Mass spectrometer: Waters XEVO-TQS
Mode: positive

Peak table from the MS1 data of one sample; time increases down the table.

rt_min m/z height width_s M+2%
14.11 286.376 3.6e6 13 -
14.11 879.751 2.6e6 10 -
14.13 901.383 2.3e6 13 -
14.15 209.903 2.4e6 12 -
14.18 264.427 2.7e6 39 -
14.18 138.870 2.7e6 30 -
14.22 879.561 3.2e6 56 -
14.24 879.688 2.5e6 23 -
14.27 878.802 2.3e6 29 -
14.29 97.819 3.5e6 26 -
14.29 264.490 2.5e6 7 -
14.29 278.533 2.4e6 14 -
14.29 521.360 2.4e6 12 -
14.31 158.289 2.9e6 31 -
14.36 183.337 3.7e6 10 -
14.36 155.316 2.3e6 17 -
14.40 102.247 2.6e6 19 -
14.42 167.208 2.3e6 22 -
14.44 827.125 2.4e6 17 -
14.45 880.257 2.5e6 13 -
14.47 286.882 3.1e6 7 -
14.49 98.199 2.6e6 14 -
14.49 129.952 2.3e6 9 -
14.55 853.311 2.4e6 14 -
14.58 180.933 2.4e6 33 -
14.58 879.941 2.3e6 35 -
14.60 209.777 2.4e6 16 -
14.71 187.259 2.9e6 12 -
14.71 138.934 2.8e6 19 -
14.73 309.843 2.9e6 10 -
14.73 154.367 2.5e6 5 -
14.73 278.469 2.3e6 38 -
14.75 880.004 2.3e6 11 -
14.76 309.906 3.0e6 26 -
14.82 369.111 3.3e6 11 -
14.84 167.271 2.5e6 17 -
14.84 140.388 2.3e6 7 -
14.84 199.466 2.2e6 11 -
